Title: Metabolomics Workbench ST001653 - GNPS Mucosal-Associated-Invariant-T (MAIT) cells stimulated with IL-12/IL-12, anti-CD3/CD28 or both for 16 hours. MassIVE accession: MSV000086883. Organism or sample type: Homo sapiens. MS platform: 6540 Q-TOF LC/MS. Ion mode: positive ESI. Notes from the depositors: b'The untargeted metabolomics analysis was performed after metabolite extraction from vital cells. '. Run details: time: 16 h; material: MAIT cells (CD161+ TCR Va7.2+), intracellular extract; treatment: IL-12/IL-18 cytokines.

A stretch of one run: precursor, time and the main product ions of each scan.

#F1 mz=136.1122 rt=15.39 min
mz 67.0555 rel_int 322
mz 71.0468 rel_int 372
mz 78.0404 rel_int 838
mz 95.0089 rel_int 314
mz 106.0037 rel_int 222
mz 106.9729 rel_int 114
mz 120.0769 rel_int 91
mz 121.0867 rel_int 843
mz 122.0905 rel_int 999
mz 136.1099 rel_int 862

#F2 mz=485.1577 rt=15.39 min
mz 86.0940 rel_int 932
mz 90.9771 rel_int 309
mz 252.1280 rel_int 337
mz 274.0363 rel_int 827
mz 323.1802 rel_int 454
mz 377.8060 rel_int 280
mz 383.8168 rel_int 499
mz 386.8305 rel_int 999
mz 443.2308 rel_int 604
mz 449.2095 rel_int 410

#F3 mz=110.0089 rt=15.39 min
mz 72.9410 rel_int 95
mz 78.9930 rel_int 999
mz 79.0174 rel_int 108
mz 93.0371 rel_int 372

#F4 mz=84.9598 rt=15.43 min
mz 66.0208 rel_int 112
mz 84.9594 rel_int 999

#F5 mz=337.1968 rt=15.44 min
mz 80.9465 rel_int 309
mz 82.0736 rel_int 336
mz 89.0578 rel_int 289
mz 125.0172 rel_int 282
mz 179.0708 rel_int 522
mz 221.9559 rel_int 206
mz 298.0396 rel_int 202
mz 305.1739 rel_int 200
mz 307.1879 rel_int 214
mz 337.1994 rel_int 999

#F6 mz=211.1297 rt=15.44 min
mz 77.0386 rel_int 999
mz 81.0006 rel_int 36
mz 85.0643 rel_int 43
mz 96.9608 rel_int 44
mz 141.0009 rel_int 208

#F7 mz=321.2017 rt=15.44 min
mz 72.9364 rel_int 310
mz 107.9644 rel_int 156
mz 111.0073 rel_int 340
mz 120.9870 rel_int 395
mz 189.0429 rel_int 165
mz 193.0818 rel_int 231
mz 226.0032 rel_int 189
mz 244.8971 rel_int 134
mz 285.1861 rel_int 426
mz 321.2036 rel_int 999

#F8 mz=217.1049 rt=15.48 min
mz 78.0418 rel_int 999
mz 86.9755 rel_int 385
mz 87.0803 rel_int 63
mz 96.1019 rel_int 125
mz 99.0779 rel_int 236
mz 104.8998 rel_int 151
mz 137.1192 rel_int 193
mz 140.9207 rel_int 89
mz 176.0171 rel_int 124
mz 217.1017 rel_int 776

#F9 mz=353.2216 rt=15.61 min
mz 82.9814 rel_int 377
mz 83.0463 rel_int 427
mz 90.9758 rel_int 999
mz 94.0389 rel_int 445
mz 123.0419 rel_int 580
mz 123.1179 rel_int 425
mz 279.9652 rel_int 533
mz 288.1539 rel_int 541
mz 321.2027 rel_int 467
mz 353.2191 rel_int 441

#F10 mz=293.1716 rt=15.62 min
mz 90.9761 rel_int 999
mz 101.0579 rel_int 341
mz 111.9965 rel_int 407
mz 153.0213 rel_int 667
mz 154.0851 rel_int 519
mz 158.9628 rel_int 306
mz 214.9163 rel_int 142
mz 274.9206 rel_int 259
mz 277.8867 rel_int 137
mz 293.1712 rel_int 464

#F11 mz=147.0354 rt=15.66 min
mz 64.9269 rel_int 999
mz 65.0366 rel_int 282
mz 65.0443 rel_int 283
mz 77.0362 rel_int 151
mz 93.0326 rel_int 140
mz 105.9710 rel_int 79
mz 119.0591 rel_int 206
mz 121.0898 rel_int 988
mz 121.9368 rel_int 99
mz 132.0646 rel_int 192

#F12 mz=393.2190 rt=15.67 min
mz 82.9439 rel_int 167
mz 90.9753 rel_int 276
mz 124.1110 rel_int 175
mz 139.0044 rel_int 165
mz 209.0741 rel_int 338
mz 219.0970 rel_int 180
mz 259.9433 rel_int 163
mz 361.1910 rel_int 162
mz 363.0898 rel_int 180
mz 393.2207 rel_int 999

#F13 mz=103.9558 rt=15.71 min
mz 62.9294 rel_int 469
mz 64.9266 rel_int 445
mz 77.0392 rel_int 999
mz 77.0644 rel_int 123
mz 77.0867 rel_int 36

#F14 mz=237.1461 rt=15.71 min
mz 84.9573 rel_int 946
mz 91.0866 rel_int 230
mz 111.0393 rel_int 364
mz 140.9796 rel_int 521
mz 154.9492 rel_int 999
mz 178.0828 rel_int 669
mz 193.0985 rel_int 367
mz 196.8550 rel_int 356
mz 209.1712 rel_int 597
mz 222.1288 rel_int 481

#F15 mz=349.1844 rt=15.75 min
mz 89.0617 rel_int 286
mz 123.1161 rel_int 269
mz 203.1057 rel_int 414
mz 214.9196 rel_int 194
mz 219.1356 rel_int 230
mz 229.9806 rel_int 182
mz 263.1253 rel_int 249
mz 293.1747 rel_int 140
mz 311.0671 rel_int 374
mz 349.1860 rel_int 999

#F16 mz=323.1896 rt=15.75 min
mz 82.9787 rel_int 716
mz 84.9587 rel_int 509
mz 136.0812 rel_int 507
mz 160.9881 rel_int 267
mz 163.7985 rel_int 121
mz 236.1306 rel_int 80
mz 264.9213 rel_int 178
mz 291.1517 rel_int 455
mz 294.1772 rel_int 999
mz 306.1347 rel_int 124

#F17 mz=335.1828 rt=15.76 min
mz 126.0530 rel_int 337
mz 151.0812 rel_int 191
mz 185.2066 rel_int 333
mz 212.2022 rel_int 999
mz 245.1106 rel_int 278
mz 277.1442 rel_int 218
mz 279.2413 rel_int 660
mz 303.1535 rel_int 289
mz 305.1719 rel_int 273
mz 335.1805 rel_int 192

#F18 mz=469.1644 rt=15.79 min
mz 85.0658 rel_int 774
mz 89.9681 rel_int 720
mz 90.9765 rel_int 426
mz 158.9610 rel_int 438
mz 216.1287 rel_int 999
mz 265.9609 rel_int 414
mz 295.1877 rel_int 377
mz 386.8781 rel_int 377
mz 428.2729 rel_int 505
mz 453.1766 rel_int 566

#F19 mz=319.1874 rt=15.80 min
mz 72.0803 rel_int 908
mz 80.9463 rel_int 887
mz 145.0166 rel_int 692
mz 171.0322 rel_int 445
mz 193.1176 rel_int 906
mz 203.2616 rel_int 350
mz 233.0656 rel_int 476
mz 254.9016 rel_int 659
mz 301.1803 rel_int 903
mz 319.1894 rel_int 999

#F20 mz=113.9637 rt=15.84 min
mz 61.0278 rel_int 999
mz 61.0503 rel_int 90
mz 61.0604 rel_int 97
mz 68.0062 rel_int 236
mz 72.9350 rel_int 54
mz 72.9866 rel_int 239

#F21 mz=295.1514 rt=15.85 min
mz 90.9775 rel_int 642
mz 113.0587 rel_int 550
mz 123.0380 rel_int 718
mz 133.0621 rel_int 999
mz 162.0780 rel_int 616
mz 177.1253 rel_int 569
mz 222.9203 rel_int 252
mz 227.0959 rel_int 800
mz 229.1045 rel_int 709
mz 295.1498 rel_int 372

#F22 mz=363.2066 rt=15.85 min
mz 90.9761 rel_int 999
mz 97.0257 rel_int 179
mz 133.0872 rel_int 224
mz 158.9614 rel_int 178
mz 226.9501 rel_int 137
mz 262.2128 rel_int 129
mz 287.1569 rel_int 149
mz 303.0440 rel_int 133
mz 348.2211 rel_int 152
mz 349.2179 rel_int 96

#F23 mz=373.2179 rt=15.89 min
mz 82.9449 rel_int 302
mz 90.9741 rel_int 180
mz 136.9197 rel_int 154
mz 157.0438 rel_int 166
mz 203.0770 rel_int 210
mz 217.0843 rel_int 273
mz 256.1571 rel_int 109
mz 275.1541 rel_int 147
mz 296.9525 rel_int 145
mz 373.2206 rel_int 999

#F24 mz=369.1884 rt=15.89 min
mz 60.0543 rel_int 543
mz 109.0996 rel_int 406
mz 121.0995 rel_int 883
mz 124.0442 rel_int 421
mz 177.0905 rel_int 712
mz 178.0901 rel_int 999
mz 223.0928 rel_int 694
mz 250.0897 rel_int 525
mz 269.0658 rel_int 382
mz 309.1247 rel_int 788

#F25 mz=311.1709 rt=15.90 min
mz 71.0491 rel_int 451
mz 96.0195 rel_int 697
mz 164.8713 rel_int 870
mz 173.1320 rel_int 368
mz 193.0867 rel_int 408
mz 197.1132 rel_int 738
mz 209.1132 rel_int 648
mz 239.0856 rel_int 999
mz 273.1086 rel_int 831
mz 279.1519 rel_int 497

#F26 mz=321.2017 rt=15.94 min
mz 80.9471 rel_int 348
mz 191.0667 rel_int 181
mz 194.0645 rel_int 169
mz 219.8920 rel_int 130
mz 267.7828 rel_int 135
mz 268.1469 rel_int 108
mz 278.1475 rel_int 178
mz 292.2642 rel_int 83
mz 304.1593 rel_int 99
mz 321.2036 rel_int 999

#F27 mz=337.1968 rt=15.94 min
mz 123.0413 rel_int 397
mz 194.0537 rel_int 590
mz 212.1990 rel_int 534
mz 212.9044 rel_int 283
mz 222.8193 rel_int 365
mz 251.7814 rel_int 260
mz 278.8733 rel_int 660
mz 279.2438 rel_int 504
mz 307.1822 rel_int 265
mz 337.1960 rel_int 999

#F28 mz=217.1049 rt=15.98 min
mz 67.0546 rel_int 517
mz 80.9481 rel_int 999
mz 82.9444 rel_int 409
mz 82.9649 rel_int 67
mz 96.9591 rel_int 141
mz 136.9318 rel_int 363
mz 140.8921 rel_int 569
mz 140.9223 rel_int 58
mz 186.0874 rel_int 629
mz 217.1033 rel_int 519

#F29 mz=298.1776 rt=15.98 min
mz 80.9469 rel_int 537
mz 80.9676 rel_int 90
mz 89.0628 rel_int 999
mz 89.0915 rel_int 102
mz 115.0190 rel_int 107
mz 133.0830 rel_int 599
mz 142.9948 rel_int 130
mz 143.0844 rel_int 667
mz 171.0876 rel_int 374
mz 255.0488 rel_int 547

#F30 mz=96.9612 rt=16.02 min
mz 68.8807 rel_int 375
mz 72.0788 rel_int 999

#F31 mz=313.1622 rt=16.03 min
mz 74.0963 rel_int 999
mz 80.0224 rel_int 579
mz 83.0080 rel_int 381
mz 96.9383 rel_int 356
mz 162.1240 rel_int 608
mz 195.1369 rel_int 409
mz 222.9111 rel_int 614
mz 239.0899 rel_int 276
mz 255.1303 rel_int 567
mz 281.1720 rel_int 301

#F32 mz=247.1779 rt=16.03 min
mz 86.0945 rel_int 999
mz 139.0041 rel_int 483
mz 156.0809 rel_int 730
mz 169.0315 rel_int 147
mz 198.9330 rel_int 119
mz 212.8736 rel_int 617
mz 212.9114 rel_int 120
mz 213.0552 rel_int 578
mz 238.8134 rel_int 182
mz 247.1761 rel_int 234

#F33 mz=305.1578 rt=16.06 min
mz 85.9979 rel_int 46
mz 99.0428 rel_int 47
mz 102.0919 rel_int 52
mz 120.0438 rel_int 93
mz 123.0396 rel_int 103
mz 225.1615 rel_int 84
mz 275.1548 rel_int 125
mz 275.2419 rel_int 92
mz 288.2538 rel_int 136
mz 305.1563 rel_int 999

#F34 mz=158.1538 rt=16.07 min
mz 72.9365 rel_int 746
mz 73.0776 rel_int 67
mz 76.9963 rel_int 501
mz 82.9809 rel_int 521
mz 88.0136 rel_int 293
mz 102.0900 rel_int 999
mz 113.9607 rel_int 143
mz 116.9749 rel_int 569
mz 117.0397 rel_int 223
mz 158.1516 rel_int 713

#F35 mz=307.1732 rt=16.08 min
mz 80.9466 rel_int 470
mz 85.0827 rel_int 429
mz 100.9922 rel_int 489
mz 123.1152 rel_int 999
mz 141.0156 rel_int 685
mz 163.0367 rel_int 330
mz 166.0957 rel_int 235
mz 247.1223 rel_int 439
mz 252.1834 rel_int 235
mz 267.0833 rel_int 190

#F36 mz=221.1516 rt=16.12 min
mz 81.0697 rel_int 531
mz 87.0417 rel_int 339
mz 90.9769 rel_int 481
mz 93.9752 rel_int 999
mz 119.0837 rel_int 371
mz 131.0530 rel_int 111
mz 132.1648 rel_int 84
mz 141.9401 rel_int 431
mz 149.1666 rel_int 115
mz 206.1534 rel_int 293

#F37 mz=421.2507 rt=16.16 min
mz 69.0692 rel_int 278
mz 80.9485 rel_int 280
mz 81.0327 rel_int 295
mz 82.9444 rel_int 527
mz 162.1002 rel_int 255
mz 166.1544 rel_int 393
mz 221.1125 rel_int 281
mz 223.0940 rel_int 498
mz 281.1723 rel_int 561
mz 421.2505 rel_int 999

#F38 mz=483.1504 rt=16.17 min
mz 80.9470 rel_int 945
mz 90.9784 rel_int 961
mz 98.0344 rel_int 586
mz 109.0113 rel_int 924
mz 133.0828 rel_int 651
mz 181.0832 rel_int 870
mz 199.1441 rel_int 541
mz 278.8905 rel_int 636
mz 283.9004 rel_int 679
mz 439.9030 rel_int 999

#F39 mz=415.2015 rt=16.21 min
mz 82.9434 rel_int 82
mz 82.9976 rel_int 100
mz 90.9755 rel_int 99
mz 157.0853 rel_int 48
mz 220.9362 rel_int 74
mz 305.1554 rel_int 59
mz 310.8517 rel_int 96
mz 311.8364 rel_int 79
mz 351.7948 rel_int 54
mz 415.2002 rel_int 999

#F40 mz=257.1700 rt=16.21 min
mz 60.9855 rel_int 192
mz 67.0216 rel_int 461
mz 125.9073 rel_int 114
mz 147.1154 rel_int 656
mz 150.0901 rel_int 313
mz 180.1078 rel_int 893
mz 187.0804 rel_int 999
mz 187.1139 rel_int 95
mz 242.2073 rel_int 169
mz 251.2510 rel_int 100

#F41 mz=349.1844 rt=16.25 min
mz 82.9451 rel_int 119
mz 109.0990 rel_int 130
mz 125.9547 rel_int 125
mz 137.9614 rel_int 149
mz 147.9969 rel_int 60
mz 286.9054 rel_int 112
mz 307.1524 rel_int 85
mz 331.1526 rel_int 163
mz 333.1733 rel_int 91
mz 349.1840 rel_int 999

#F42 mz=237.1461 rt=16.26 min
mz 64.9117 rel_int 266
mz 84.9619 rel_int 893
mz 123.0404 rel_int 398
mz 133.0312 rel_int 999
mz 133.0514 rel_int 269
mz 149.8640 rel_int 921
mz 149.8984 rel_int 81
mz 175.0960 rel_int 377
mz 222.9203 rel_int 196

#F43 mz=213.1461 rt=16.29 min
mz 77.0381 rel_int 349
mz 106.0759 rel_int 497
mz 106.1026 rel_int 57
mz 112.0040 rel_int 60
mz 119.9642 rel_int 207
mz 123.8933 rel_int 305
mz 124.9638 rel_int 311
mz 140.9166 rel_int 999
mz 170.9245 rel_int 172
mz 173.0641 rel_int 245

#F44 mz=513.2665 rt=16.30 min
mz 67.0144 rel_int 98
mz 90.9742 rel_int 85
mz 123.0426 rel_int 100
mz 158.9646 rel_int 74
mz 275.9696 rel_int 103
mz 310.8864 rel_int 69
mz 365.1902 rel_int 100
mz 467.2226 rel_int 180
mz 499.2753 rel_int 69
mz 513.2690 rel_int 999

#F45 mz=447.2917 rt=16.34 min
mz 129.9944 rel_int 131
mz 133.0847 rel_int 68
mz 180.0733 rel_int 87
mz 208.0508 rel_int 86
mz 226.9480 rel_int 81
mz 275.1565 rel_int 54
mz 303.1469 rel_int 62
mz 303.1862 rel_int 83
mz 360.8879 rel_int 89
mz 447.2897 rel_int 999

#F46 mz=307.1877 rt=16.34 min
mz 121.0368 rel_int 458
mz 123.1144 rel_int 242
mz 148.1142 rel_int 244
mz 189.0215 rel_int 502
mz 217.0126 rel_int 494
mz 242.1381 rel_int 279
mz 263.1201 rel_int 329
mz 270.8917 rel_int 239
mz 277.1022 rel_int 463
mz 307.1862 rel_int 999

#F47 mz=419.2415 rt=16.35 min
mz 90.9762 rel_int 999
mz 113.0605 rel_int 313
mz 158.9638 rel_int 693
mz 189.0424 rel_int 479
mz 238.9201 rel_int 287
mz 250.1746 rel_int 401
mz 377.2263 rel_int 213
mz 384.9717 rel_int 234
mz 387.2478 rel_int 181
mz 419.2400 rel_int 473

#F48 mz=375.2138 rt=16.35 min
mz 184.1278 rel_int 261
mz 220.1713 rel_int 157
mz 235.1131 rel_int 126
mz 245.1500 rel_int 185
mz 249.1499 rel_int 197
mz 261.0165 rel_int 102
mz 302.1574 rel_int 171
mz 305.1718 rel_int 173
mz 363.0662 rel_int 83
mz 375.2133 rel_int 999

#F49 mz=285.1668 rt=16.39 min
mz 112.0771 rel_int 230
mz 126.9478 rel_int 119
mz 139.0737 rel_int 118
mz 175.9165 rel_int 553
mz 187.0550 rel_int 346
mz 207.0666 rel_int 466
mz 226.2184 rel_int 470
mz 227.2181 rel_int 408
mz 229.0980 rel_int 198
mz 285.1653 rel_int 999

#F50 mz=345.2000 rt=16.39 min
mz 80.9487 rel_int 251
mz 90.0636 rel_int 792
mz 106.9713 rel_int 163
mz 191.1402 rel_int 398
mz 241.1548 rel_int 999
mz 257.1632 rel_int 645
mz 259.1644 rel_int 533
mz 271.8688 rel_int 347
mz 328.3133 rel_int 235
mz 330.2790 rel_int 866

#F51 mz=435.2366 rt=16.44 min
mz 62.9806 rel_int 202
mz 81.0301 rel_int 195
mz 87.0441 rel_int 189
mz 119.0467 rel_int 268
mz 232.9862 rel_int 128
mz 293.8280 rel_int 129
mz 299.1219 rel_int 202
mz 309.1063 rel_int 183
mz 417.1187 rel_int 151
mz 435.2372 rel_int 999

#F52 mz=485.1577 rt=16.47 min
mz 60.0550 rel_int 497
mz 81.0664 rel_int 657
mz 110.0332 rel_int 459
mz 179.1023 rel_int 450
mz 210.1302 rel_int 685
mz 218.0555 rel_int 405
mz 220.9331 rel_int 999
mz 228.9553 rel_int 529
mz 369.7975 rel_int 609
mz 485.1628 rel_int 555

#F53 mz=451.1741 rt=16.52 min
mz 80.9478 rel_int 64
mz 101.0600 rel_int 52
mz 109.0235 rel_int 32
mz 179.0991 rel_int 35
mz 296.2099 rel_int 32
mz 329.0106 rel_int 42
mz 393.1919 rel_int 30
mz 395.1646 rel_int 41
mz 420.2431 rel_int 50
mz 451.1718 rel_int 999

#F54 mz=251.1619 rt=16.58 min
mz 100.0793 rel_int 897
mz 113.0583 rel_int 969
mz 123.0806 rel_int 510
mz 123.1037 rel_int 999
mz 165.0865 rel_int 291
mz 189.9091 rel_int 223
mz 195.0291 rel_int 210
mz 206.1483 rel_int 266
mz 233.0054 rel_int 883
mz 251.1596 rel_int 558

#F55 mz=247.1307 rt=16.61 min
mz 60.9344 rel_int 204
mz 79.9823 rel_int 999
mz 80.0345 rel_int 46
mz 80.9459 rel_int 330
mz 129.9028 rel_int 555
mz 152.0705 rel_int 643
mz 154.8711 rel_int 295
mz 157.8922 rel_int 523
mz 157.9344 rel_int 54
mz 204.1722 rel_int 297

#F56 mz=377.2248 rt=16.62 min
mz 79.0513 rel_int 203
mz 93.0678 rel_int 353
mz 109.0266 rel_int 253
mz 121.1008 rel_int 347
mz 138.0622 rel_int 376
mz 152.0773 rel_int 187
mz 165.0890 rel_int 259
mz 166.9142 rel_int 263
mz 338.1965 rel_int 176
mz 377.2255 rel_int 999

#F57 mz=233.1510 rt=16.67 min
mz 71.0479 rel_int 593
mz 84.9600 rel_int 910
mz 88.9460 rel_int 999
mz 96.9210 rel_int 261
mz 98.9756 rel_int 337
mz 157.8966 rel_int 188
mz 164.0125 rel_int 553
mz 171.8743 rel_int 419
mz 174.0814 rel_int 599
mz 191.0122 rel_int 212

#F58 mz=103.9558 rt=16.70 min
mz 64.9768 rel_int 999
mz 76.5989 rel_int 220
mz 91.9414 rel_int 359

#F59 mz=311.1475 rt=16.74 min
mz 71.0845 rel_int 181
mz 77.0404 rel_int 179
mz 113.0595 rel_int 999
mz 114.0621 rel_int 125
mz 169.1191 rel_int 182
mz 196.8955 rel_int 200
mz 197.1130 rel_int 123
mz 226.1387 rel_int 159
mz 242.2076 rel_int 130
mz 311.1470 rel_int 638

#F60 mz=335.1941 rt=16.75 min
mz 99.0795 rel_int 833
mz 129.9879 rel_int 317
mz 133.1048 rel_int 612
mz 149.0586 rel_int 223
mz 184.8879 rel_int 454
mz 205.0821 rel_int 631
mz 218.1608 rel_int 478
mz 237.1134 rel_int 513
mz 279.2385 rel_int 999
mz 291.1883 rel_int 408

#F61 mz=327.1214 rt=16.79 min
mz 85.9968 rel_int 712
mz 97.0654 rel_int 820
mz 113.0593 rel_int 448
mz 114.0364 rel_int 442
mz 133.0666 rel_int 644
mz 211.0980 rel_int 999
mz 225.0336 rel_int 727
mz 251.8547 rel_int 928
mz 261.0996 rel_int 649
mz 295.1868 rel_int 706

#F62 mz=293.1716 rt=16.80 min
mz 80.9494 rel_int 493
mz 90.9757 rel_int 883
mz 96.9216 rel_int 963
mz 100.9697 rel_int 493
mz 174.9005 rel_int 470
mz 191.1056 rel_int 999
mz 231.1710 rel_int 474
mz 243.0231 rel_int 395
mz 247.1641 rel_int 585
mz 293.1742 rel_int 543

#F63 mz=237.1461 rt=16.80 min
mz 89.0601 rel_int 999
mz 90.0726 rel_int 43
mz 111.0454 rel_int 156
mz 123.0839 rel_int 343
mz 147.1134 rel_int 188
mz 163.0745 rel_int 576
mz 163.1099 rel_int 61
mz 183.7975 rel_int 124
mz 221.0972 rel_int 380
mz 221.1267 rel_int 65

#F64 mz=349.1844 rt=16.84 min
mz 99.0452 rel_int 137
mz 107.0841 rel_int 104
mz 121.0638 rel_int 112
mz 182.8940 rel_int 171
mz 222.1425 rel_int 149
mz 223.0988 rel_int 125
mz 244.2292 rel_int 125
mz 315.1602 rel_int 122
mz 319.1948 rel_int 97
mz 349.1812 rel_int 999

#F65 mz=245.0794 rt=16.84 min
mz 73.0299 rel_int 999
mz 73.0538 rel_int 132
mz 81.0691 rel_int 938
mz 81.0962 rel_int 102
mz 120.9561 rel_int 153
mz 123.0767 rel_int 241
mz 172.9346 rel_int 113
mz 174.9407 rel_int 132
mz 184.1697 rel_int 234
mz 199.0860 rel_int 677

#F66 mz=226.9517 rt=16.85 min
mz 71.0471 rel_int 278
mz 72.0433 rel_int 70
mz 90.9761 rel_int 999
mz 93.0560 rel_int 204
mz 97.9689 rel_int 172
mz 99.0785 rel_int 156
mz 109.1009 rel_int 64
mz 113.0609 rel_int 289
mz 163.9633 rel_int 107
mz 212.2359 rel_int 158

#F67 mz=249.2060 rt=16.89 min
mz 113.8709 rel_int 999
mz 129.0763 rel_int 736
mz 169.0871 rel_int 828
mz 173.1566 rel_int 826
mz 216.1118 rel_int 414

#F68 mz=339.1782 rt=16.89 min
mz 62.9814 rel_int 341
mz 77.1026 rel_int 278
mz 120.0530 rel_int 157
mz 171.0607 rel_int 178
mz 213.0450 rel_int 187
mz 234.8636 rel_int 168
mz 251.9951 rel_int 129
mz 267.1193 rel_int 808
mz 307.1852 rel_int 341
mz 339.1761 rel_int 999

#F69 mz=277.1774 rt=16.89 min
mz 80.9490 rel_int 999
mz 84.9594 rel_int 241
mz 105.0513 rel_int 137
mz 107.0487 rel_int 548
mz 134.0928 rel_int 337
mz 159.1159 rel_int 312
mz 195.0656 rel_int 200
mz 233.0656 rel_int 329
mz 252.2668 rel_int 132
mz 277.1785 rel_int 547

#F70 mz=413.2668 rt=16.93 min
mz 80.9478 rel_int 999
mz 89.0573 rel_int 194
mz 105.0686 rel_int 279
mz 223.2738 rel_int 226
mz 267.1173 rel_int 331
mz 296.3305 rel_int 263
mz 333.1105 rel_int 258
mz 341.0799 rel_int 164
mz 367.8189 rel_int 189
mz 413.2688 rel_int 614

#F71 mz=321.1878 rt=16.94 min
mz 92.0559 rel_int 644
mz 92.0949 rel_int 46
mz 109.0478 rel_int 652
mz 112.0501 rel_int 848
mz 112.0796 rel_int 82
mz 112.0976 rel_int 46
mz 145.1165 rel_int 62
mz 250.1780 rel_int 552
mz 251.0871 rel_int 999
mz 271.1142 rel_int 118

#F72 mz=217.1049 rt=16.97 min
mz 64.9264 rel_int 741
mz 71.0864 rel_int 797
mz 80.9494 rel_int 999
mz 80.9636 rel_int 287
mz 82.9411 rel_int 623
mz 136.9324 rel_int 609
mz 143.0700 rel_int 754
mz 146.9581 rel_int 493
mz 177.0601 rel_int 989
mz 183.1017 rel_int 597

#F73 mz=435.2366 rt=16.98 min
mz 73.0642 rel_int 217
mz 90.9789 rel_int 200
mz 164.9283 rel_int 133
mz 190.1316 rel_int 126
mz 325.1389 rel_int 189
mz 352.1490 rel_int 261
mz 375.2524 rel_int 250
mz 379.3250 rel_int 135
mz 390.1971 rel_int 120
mz 435.2360 rel_int 999

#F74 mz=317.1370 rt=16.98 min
mz 88.0756 rel_int 690
mz 99.0463 rel_int 357
mz 135.0525 rel_int 342
mz 173.0867 rel_int 275
mz 193.0925 rel_int 224
mz 232.0613 rel_int 406
mz 256.2597 rel_int 935
mz 257.2652 rel_int 487
mz 315.0735 rel_int 163
mz 317.1378 rel_int 999

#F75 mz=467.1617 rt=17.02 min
mz 133.0619 rel_int 89
mz 143.1051 rel_int 92
mz 169.0438 rel_int 120
mz 235.0926 rel_int 88
mz 265.1345 rel_int 72
mz 276.1273 rel_int 89
mz 279.1180 rel_int 155
mz 301.1024 rel_int 103
mz 353.0824 rel_int 112
mz 467.1663 rel_int 999

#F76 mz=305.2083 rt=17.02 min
mz 91.0511 rel_int 25
mz 98.9745 rel_int 61
mz 99.0839 rel_int 16
mz 159.8699 rel_int 71
mz 187.0574 rel_int 110
mz 199.1066 rel_int 25
mz 289.1314 rel_int 18
mz 289.3150 rel_int 22
mz 292.1204 rel_int 71
mz 305.2094 rel_int 999

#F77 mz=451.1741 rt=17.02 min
mz 62.9816 rel_int 94
mz 217.1233 rel_int 150
mz 307.9335 rel_int 69
mz 311.1085 rel_int 179
mz 320.8518 rel_int 65
mz 337.1607 rel_int 146
mz 360.8738 rel_int 101
mz 383.1391 rel_int 78
mz 425.2152 rel_int 126
mz 451.1710 rel_int 999

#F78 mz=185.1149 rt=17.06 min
mz 60.9366 rel_int 376
mz 70.9577 rel_int 124
mz 75.1007 rel_int 460
mz 98.9611 rel_int 759
mz 99.9677 rel_int 179
mz 100.9553 rel_int 378
mz 126.0593 rel_int 109
mz 130.1584 rel_int 999
mz 131.9092 rel_int 77
mz 139.9851 rel_int 185

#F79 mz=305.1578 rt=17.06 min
mz 74.9378 rel_int 110
mz 77.0406 rel_int 38
mz 97.1014 rel_int 42
mz 174.8646 rel_int 41
mz 179.1021 rel_int 80
mz 200.1981 rel_int 42
mz 237.0844 rel_int 63
mz 265.0472 rel_int 36
mz 288.1643 rel_int 41
mz 305.1571 rel_int 999

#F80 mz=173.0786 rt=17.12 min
mz 77.0368 rel_int 526
mz 98.9839 rel_int 999
mz 99.0278 rel_int 73
mz 99.0810 rel_int 332
mz 103.0948 rel_int 422
mz 111.1471 rel_int 106
mz 146.0828 rel_int 538
mz 150.9521 rel_int 160
mz 160.0987 rel_int 377
mz 162.0916 rel_int 98

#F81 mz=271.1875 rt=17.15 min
mz 70.0637 rel_int 208
mz 73.0841 rel_int 84
mz 84.9603 rel_int 163
mz 90.9769 rel_int 233
mz 99.0399 rel_int 143
mz 105.0699 rel_int 164
mz 113.0585 rel_int 223
mz 150.1245 rel_int 58
mz 230.2473 rel_int 35
mz 271.1873 rel_int 999

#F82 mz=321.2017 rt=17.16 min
mz 84.9607 rel_int 118
mz 100.9887 rel_int 183
mz 150.1257 rel_int 113
mz 165.0130 rel_int 114
mz 169.0156 rel_int 144
mz 233.0661 rel_int 133
mz 243.1711 rel_int 151
mz 279.1966 rel_int 97
mz 305.2060 rel_int 303
mz 321.2034 rel_int 999

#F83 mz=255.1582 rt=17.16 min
mz 86.9439 rel_int 200
mz 95.0837 rel_int 999
mz 110.0928 rel_int 209
mz 129.0547 rel_int 658
mz 142.0847 rel_int 424
mz 180.1827 rel_int 226
mz 186.2203 rel_int 188
mz 187.1421 rel_int 632
mz 197.0758 rel_int 767
mz 227.2184 rel_int 339

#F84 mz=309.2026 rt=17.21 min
mz 74.0975 rel_int 643
mz 80.0223 rel_int 454
mz 109.1018 rel_int 363
mz 181.0824 rel_int 270
mz 218.1989 rel_int 790
mz 245.1499 rel_int 751
mz 249.1387 rel_int 779
mz 277.1791 rel_int 735
mz 278.1818 rel_int 999
mz 309.2064 rel_int 690

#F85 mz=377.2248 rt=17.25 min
mz 80.9470 rel_int 591
mz 102.0928 rel_int 278
mz 106.9505 rel_int 654
mz 123.0396 rel_int 322
mz 204.9062 rel_int 853
mz 206.0354 rel_int 414
mz 261.1087 rel_int 254
mz 345.1250 rel_int 435
mz 361.2321 rel_int 252
mz 377.2291 rel_int 999

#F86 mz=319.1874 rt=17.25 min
mz 83.0482 rel_int 305
mz 100.0736 rel_int 334
mz 123.1169 rel_int 185
mz 151.0387 rel_int 309
mz 163.1463 rel_int 238
mz 189.0392 rel_int 289
mz 277.0927 rel_int 362
mz 279.0889 rel_int 273
mz 288.1353 rel_int 207
mz 319.1845 rel_int 999

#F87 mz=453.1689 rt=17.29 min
mz 76.9974 rel_int 585
mz 81.0343 rel_int 999
mz 139.0724 rel_int 656
mz 239.1604 rel_int 579
mz 269.1485 rel_int 655
mz 307.1865 rel_int 648
mz 323.1824 rel_int 910
mz 327.2282 rel_int 596
mz 330.8441 rel_int 797
mz 395.2167 rel_int 889

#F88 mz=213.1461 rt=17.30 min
mz 84.9600 rel_int 587
mz 116.0588 rel_int 565
mz 120.9294 rel_int 134
mz 122.9468 rel_int 477
mz 147.0650 rel_int 490
mz 153.0591 rel_int 733
mz 158.0712 rel_int 233
mz 171.0921 rel_int 999
mz 175.0598 rel_int 267
mz 183.0910 rel_int 455

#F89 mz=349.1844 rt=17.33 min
mz 124.8997 rel_int 131
mz 139.0148 rel_int 188
mz 189.0553 rel_int 103
mz 205.8611 rel_int 77
mz 214.9162 rel_int 95
mz 231.1350 rel_int 132
mz 236.1485 rel_int 85
mz 264.0813 rel_int 99
mz 292.1601 rel_int 71
mz 349.1828 rel_int 999

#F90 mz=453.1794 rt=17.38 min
mz 80.0242 rel_int 999
mz 80.9467 rel_int 751
mz 153.0854 rel_int 518
mz 215.0619 rel_int 656
mz 295.8317 rel_int 609
mz 319.1129 rel_int 858
mz 323.1800 rel_int 811
mz 333.8330 rel_int 759
mz 335.2640 rel_int 535
mz 418.7313 rel_int 888

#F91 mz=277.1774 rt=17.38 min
mz 70.0735 rel_int 596
mz 80.9476 rel_int 935
mz 84.9580 rel_int 746
mz 97.0907 rel_int 442
mz 115.0385 rel_int 999
mz 125.0607 rel_int 500
mz 145.0618 rel_int 687
mz 179.1072 rel_int 488
mz 189.0426 rel_int 700
mz 233.0674 rel_int 426

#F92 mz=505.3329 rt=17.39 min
mz 109.0252 rel_int 76
mz 126.0222 rel_int 134
mz 249.9714 rel_int 115
mz 302.8059 rel_int 77
mz 305.1618 rel_int 105
mz 329.1899 rel_int 92
mz 426.7551 rel_int 150
mz 441.8005 rel_int 172
mz 461.2808 rel_int 77
mz 505.3349 rel_int 999

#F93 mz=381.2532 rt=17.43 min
mz 90.9764 rel_int 128
mz 137.0247 rel_int 131
mz 142.0248 rel_int 120
mz 165.0884 rel_int 150
mz 207.1356 rel_int 104
mz 228.9512 rel_int 158
mz 240.2305 rel_int 557
mz 278.1834 rel_int 110
mz 323.2440 rel_int 692
mz 381.2515 rel_int 999

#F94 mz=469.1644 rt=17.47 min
mz 62.9810 rel_int 809
mz 133.1007 rel_int 999
mz 144.0630 rel_int 983
mz 197.9722 rel_int 928
mz 262.8719 rel_int 459
mz 265.9596 rel_int 596
mz 320.1146 rel_int 812
mz 410.2575 rel_int 710
mz 430.0036 rel_int 477
mz 430.1216 rel_int 969

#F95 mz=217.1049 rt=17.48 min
mz 80.9466 rel_int 305
mz 81.0086 rel_int 120
mz 105.8945 rel_int 58
mz 136.9289 rel_int 207
mz 162.1036 rel_int 389
mz 163.0755 rel_int 552
mz 165.0591 rel_int 56
mz 165.8762 rel_int 146
mz 178.9615 rel_int 392
mz 217.1038 rel_int 999

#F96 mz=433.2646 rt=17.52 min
mz 85.0411 rel_int 466
mz 126.0507 rel_int 346
mz 127.0545 rel_int 344
mz 151.0348 rel_int 290
mz 192.1151 rel_int 265
mz 259.0879 rel_int 271
mz 262.2126 rel_int 707
mz 307.2737 rel_int 462
mz 365.2769 rel_int 999
mz 366.2771 rel_int 505

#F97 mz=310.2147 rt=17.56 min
mz 81.0710 rel_int 62
mz 85.0640 rel_int 74
mz 90.9757 rel_int 55
mz 96.9670 rel_int 221
mz 98.9732 rel_int 74
mz 123.0406 rel_int 93
mz 146.9123 rel_int 77
mz 293.1455 rel_int 65
mz 293.1693 rel_int 137
mz 310.2156 rel_int 999

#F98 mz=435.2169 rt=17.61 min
mz 148.9892 rel_int 338
mz 151.0727 rel_int 280
mz 154.0864 rel_int 340
mz 169.0469 rel_int 315
mz 208.1271 rel_int 295
mz 257.1469 rel_int 298
mz 263.1250 rel_int 582
mz 294.2385 rel_int 478
mz 404.3136 rel_int 336
mz 435.2193 rel_int 999

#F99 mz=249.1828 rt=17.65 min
mz 80.9478 rel_int 910
mz 80.9738 rel_int 102
mz 81.0685 rel_int 904
mz 82.9743 rel_int 71
mz 93.0675 rel_int 622
mz 127.0567 rel_int 38
mz 145.0167 rel_int 592
mz 218.1545 rel_int 504
mz 249.1798 rel_int 999

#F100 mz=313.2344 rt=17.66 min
mz 81.0678 rel_int 145
mz 97.0995 rel_int 180
mz 163.1102 rel_int 145
mz 174.1110 rel_int 264
mz 209.8770 rel_int 163
mz 240.8850 rel_int 129
mz 247.1246 rel_int 318
mz 254.2468 rel_int 485
mz 299.2761 rel_int 238
mz 313.2339 rel_int 999

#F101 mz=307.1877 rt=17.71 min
mz 84.9578 rel_int 557
mz 87.0785 rel_int 480
mz 90.9752 rel_int 999
mz 93.0699 rel_int 479
mz 94.0255 rel_int 410
mz 133.0843 rel_int 564
mz 221.1256 rel_int 757
mz 249.1836 rel_int 518
mz 278.2059 rel_int 490
mz 292.1425 rel_int 569

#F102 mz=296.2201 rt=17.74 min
mz 62.9829 rel_int 130
mz 80.9491 rel_int 53
mz 87.0427 rel_int 61
mz 107.0085 rel_int 84
mz 133.0650 rel_int 307
mz 173.0114 rel_int 57
mz 181.0500 rel_int 89
mz 187.0813 rel_int 66
mz 199.0222 rel_int 87
mz 296.2190 rel_int 999

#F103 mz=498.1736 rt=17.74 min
mz 101.0580 rel_int 131
mz 138.0639 rel_int 55
mz 158.9632 rel_int 156
mz 317.7904 rel_int 57
mz 423.1768 rel_int 243
mz 451.1682 rel_int 371
mz 452.1798 rel_int 999
mz 453.1858 rel_int 341
mz 463.3033 rel_int 55
mz 498.1702 rel_int 150

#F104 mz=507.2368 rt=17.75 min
mz 79.0540 rel_int 346
mz 123.0403 rel_int 240
mz 218.9183 rel_int 124
mz 276.1653 rel_int 182
mz 292.1997 rel_int 229
mz 367.1476 rel_int 140
mz 373.1408 rel_int 134
mz 373.1955 rel_int 154
mz 402.0305 rel_int 232
mz 507.2327 rel_int 999

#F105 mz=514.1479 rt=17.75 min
mz 64.9758 rel_int 104
mz 112.8975 rel_int 203
mz 189.0282 rel_int 124
mz 250.1108 rel_int 99
mz 389.1856 rel_int 104
mz 440.1524 rel_int 145
mz 468.1524 rel_int 999
mz 469.1606 rel_int 258
mz 470.1566 rel_int 158
mz 487.3333 rel_int 124

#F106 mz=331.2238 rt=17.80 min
mz 80.9715 rel_int 499
mz 90.9769 rel_int 999
mz 93.0688 rel_int 528
mz 134.1116 rel_int 497
mz 188.1249 rel_int 575
mz 215.1254 rel_int 283
mz 258.9917 rel_int 244
mz 275.0878 rel_int 496
mz 301.1603 rel_int 184
mz 331.2275 rel_int 406

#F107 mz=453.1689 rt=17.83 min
mz 453.1687 rel_int 999
mz 453.4803 rel_int 7

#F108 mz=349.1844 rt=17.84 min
mz 99.0434 rel_int 162
mz 111.0824 rel_int 52
mz 137.0955 rel_int 109
mz 138.9634 rel_int 52
mz 157.0668 rel_int 66
mz 161.1354 rel_int 68
mz 259.0369 rel_int 123
mz 290.1851 rel_int 60
mz 333.2027 rel_int 56
mz 349.1824 rel_int 999

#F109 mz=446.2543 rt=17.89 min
mz 82.0385 rel_int 199
mz 90.9772 rel_int 150
mz 91.0389 rel_int 185
mz 119.0864 rel_int 999
mz 120.0885 rel_int 193
mz 135.0821 rel_int 544
mz 158.9615 rel_int 351
mz 185.0928 rel_int 243
mz 282.1463 rel_int 147
mz 315.3352 rel_int 218

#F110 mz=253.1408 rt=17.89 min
mz 90.9772 rel_int 448
mz 91.0063 rel_int 62
mz 93.0690 rel_int 141
mz 116.8846 rel_int 161
mz 126.9234 rel_int 94
mz 155.0024 rel_int 999
mz 169.1081 rel_int 550
mz 186.9105 rel_int 463
mz 186.9465 rel_int 60
mz 188.0502 rel_int 73

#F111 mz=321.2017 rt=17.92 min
mz 80.9465 rel_int 490
mz 82.9455 rel_int 228
mz 98.9603 rel_int 160
mz 105.0692 rel_int 178
mz 145.0114 rel_int 357
mz 177.1245 rel_int 339
mz 179.0673 rel_int 319
mz 190.1200 rel_int 265
mz 277.0921 rel_int 251
mz 321.2059 rel_int 999

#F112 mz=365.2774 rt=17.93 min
mz 123.0418 rel_int 372
mz 126.0535 rel_int 999
mz 133.1027 rel_int 559
mz 145.0154 rel_int 394
mz 171.0333 rel_int 430
mz 230.8513 rel_int 652
mz 240.2317 rel_int 828
mz 262.2157 rel_int 701
mz 264.1596 rel_int 470
mz 307.2708 rel_int 618

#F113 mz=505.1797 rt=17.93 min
mz 80.9441 rel_int 76
mz 106.0395 rel_int 100
mz 135.0760 rel_int 77
mz 236.0954 rel_int 75
mz 253.8344 rel_int 66
mz 307.1641 rel_int 82
mz 361.1946 rel_int 107
mz 437.1931 rel_int 999
mz 438.1951 rel_int 194
mz 439.1999 rel_int 163

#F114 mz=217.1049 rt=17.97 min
mz 68.9634 rel_int 999
mz 80.9485 rel_int 551
mz 82.9431 rel_int 960
mz 90.0540 rel_int 535
mz 90.9761 rel_int 837
mz 134.0928 rel_int 827
mz 135.0791 rel_int 881
mz 159.1143 rel_int 397
mz 191.1539 rel_int 576
mz 217.1036 rel_int 691

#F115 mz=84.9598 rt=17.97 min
mz 84.5469 rel_int 999

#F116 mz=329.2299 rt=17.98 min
mz 87.0405 rel_int 124
mz 99.0406 rel_int 121
mz 121.0283 rel_int 17
mz 143.0939 rel_int 96
mz 188.0410 rel_int 29
mz 196.8447 rel_int 15
mz 211.0980 rel_int 40
mz 268.8374 rel_int 22
mz 299.0467 rel_int 105
mz 329.2296 rel_int 999

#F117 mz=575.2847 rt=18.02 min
mz 80.9475 rel_int 163
mz 135.1158 rel_int 55
mz 188.1000 rel_int 92
mz 265.9633 rel_int 53
mz 288.9184 rel_int 60
mz 348.9679 rel_int 74
mz 412.7679 rel_int 61
mz 433.7901 rel_int 82
mz 457.2494 rel_int 54
mz 575.2852 rel_int 999

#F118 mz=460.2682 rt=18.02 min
mz 119.0863 rel_int 999
mz 120.0882 rel_int 745
mz 130.0568 rel_int 404
mz 135.0787 rel_int 685
mz 147.0643 rel_int 554
mz 195.8797 rel_int 357
mz 281.1371 rel_int 880
mz 338.3007 rel_int 370
mz 372.2563 rel_int 471
mz 379.7007 rel_int 656
